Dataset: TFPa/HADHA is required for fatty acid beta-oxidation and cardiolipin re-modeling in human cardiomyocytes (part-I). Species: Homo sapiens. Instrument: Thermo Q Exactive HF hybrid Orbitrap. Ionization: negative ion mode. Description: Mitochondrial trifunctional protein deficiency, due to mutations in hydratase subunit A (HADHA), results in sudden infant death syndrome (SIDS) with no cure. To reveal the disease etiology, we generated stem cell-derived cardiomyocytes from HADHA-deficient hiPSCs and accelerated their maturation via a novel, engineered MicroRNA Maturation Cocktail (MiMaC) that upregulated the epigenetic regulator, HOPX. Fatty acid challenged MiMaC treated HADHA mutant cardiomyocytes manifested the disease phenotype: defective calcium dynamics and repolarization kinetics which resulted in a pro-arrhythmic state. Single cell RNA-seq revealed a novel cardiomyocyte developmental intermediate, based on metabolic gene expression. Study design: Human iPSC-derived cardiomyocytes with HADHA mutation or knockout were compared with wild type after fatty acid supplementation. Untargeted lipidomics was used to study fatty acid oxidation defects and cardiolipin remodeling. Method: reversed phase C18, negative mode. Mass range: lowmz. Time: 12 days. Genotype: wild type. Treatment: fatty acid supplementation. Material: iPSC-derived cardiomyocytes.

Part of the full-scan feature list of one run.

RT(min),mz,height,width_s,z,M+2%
12.49,257.1394,1.8e5,21,-,-
12.49,375.2027,1.7e5,12,-,-
12.49,319.1398,1.6e5,19,-,-
12.49,435.2236,1.5e5,5,-,-
12.49,290.0286,1.4e5,6,-,-
12.49,381.3741,1.4e5,5,-,-
12.49,387.2027,1.4e5,9,-,-
12.49,261.1342,1.4e5,2,-,-
12.49,375.1660,1.4e5,9,-,-
12.49,445.2446,1.4e5,2,-,-
12.49,505.2661,1.3e5,5,-,-
12.49,461.3669,1.3e5,6,-,-
12.49,363.1662,1.3e5,3,-,-
12.49,345.2068,1.3e5,1,-,-
12.49,439.2837,1.3e5,5,-,-
12.49,185.1540,1.2e5,3,-,-
12.49,199.0065,1.2e5,3,-,-
12.49,243.1599,1.2e5,6,-,-
12.50,303.1449,2.3e5,14,-,-
12.50,329.1758,2.3e5,17,-,-
12.50,123.0109,2.0e5,21,-,-
12.50,312.1722,1.7e5,16,-,-
12.50,291.1451,1.7e5,17,-,-
12.50,253.2172,1.5e5,12,-,-
12.50,229.1078,1.5e5,9,-,-
12.50,367.3582,1.4e5,5,-,-
12.50,389.1819,1.4e5,13,-,-
12.50,431.2288,1.3e5,2,-,-
12.50,185.1175,1.3e5,6,-,-
12.50,247.1186,1.2e5,11,-,-
12.50,465.2341,1.2e5,11,-,-
12.50,463.2550,1.2e5,4,-,-
12.51,299.1500,1.8e5,5,-,-
12.51,199.0970,1.6e5,15,-,-
12.53,212.0209,5.1e5,6,-,-
12.53,239.0956,7.5e5,34,-,-
12.53,345.1556,1.9e5,22,-,-
12.53,242.2205,1.2e5,6,-,-
12.53,403.2340,1.2e5,3,-,-
12.54,171.1018,3.2e5,43,-,-
12.56,212.1342,4.2e5,1,-,-
12.56,115.0752,2.7e5,27,-,-
12.56,212.9261,1.6e5,4,-,-
12.56,129.0545,2.4e5,8,-,-
12.56,435.3315,1.7e5,6,-,-
12.56,453.2344,1.7e5,5,-,-
12.56,211.2281,1.5e5,3,-,-
12.56,208.3501,1.2e5,4,-,-
12.57,146.9859,2.3e5,24,-,-
12.57,113.9250,1.4e5,6,-,-
12.58,136.8905,6.2e5,4,-,-
12.58,161.9126,3.6e5,9,-,-
12.58,201.9570,2.6e5,9,-,-
12.58,153.8676,2.3e5,2,-,-
12.58,100.9284,2.1e5,3,-,-
12.58,135.8936,1.9e5,7,-,-
12.58,327.1812,1.7e5,3,-,-
12.58,383.1744,1.7e5,7,-,-
12.58,299.2018,1.4e5,3,-,-
12.59,159.0105,2.8e5,9,-,-
12.59,100.9505,2.6e5,10,-,-
12.59,201.9932,1.8e5,6,-,-
12.59,115.0388,1.6e5,6,-,-
12.61,212.0652,6.2e5,3,-,-
12.61,212.1341,4.7e5,3,-,-
12.61,151.0390,3.3e5,32,-,-
12.61,202.0297,1.5e5,5,-,-
12.61,140.9639,1.3e5,3,-,-
12.62,285.9999,2.3e5,6,-,-
12.62,228.9807,1.6e5,6,-,-
12.62,241.9584,1.5e5,8,-,-
12.62,289.9923,1.4e5,4,-,-
12.63,286.0363,3.1e5,19,-,-
12.64,288.9954,6.1e5,17,1,-
12.64,185.9105,5.0e5,8,-,-
12.64,387.9560,4.3e5,9,-,-
12.64,159.0652,4.0e5,27,-,-
12.64,158.9822,3.3e5,14,-,-
12.64,128.0342,3.1e5,7,-,-
12.64,435.3419,3.0e5,21,-,-
12.64,201.8585,2.9e5,9,-,-
12.64,102.9366,2.6e5,13,-,-
12.64,217.0281,2.3e5,5,-,-
12.64,244.9529,2.2e5,6,-,-
12.64,282.2519,2.0e5,4,-,-
12.64,256.9062,2.0e5,5,-,-
12.64,198.8637,1.9e5,4,-,-
12.64,311.1353,1.5e5,3,-,-
12.64,174.9696,1.4e5,5,-,-
12.64,243.1600,1.2e5,4,-,-
12.65,197.0480,2.6e5,45,-,-
12.65,212.0558,1.6e5,3,-,-
12.65,245.9836,1.8e5,10,-,-
12.65,212.9270,1.5e5,3,-,-
12.65,211.2271,1.5e5,4,-,-
12.66,137.0345,1.4e5,5,-,-
12.67,216.9336,8.2e5,6,-,-
12.67,226.0902,4.2e5,6,-,-
12.67,259.9007,3.2e5,9,-,-
12.67,117.9179,3.0e5,11,-,-
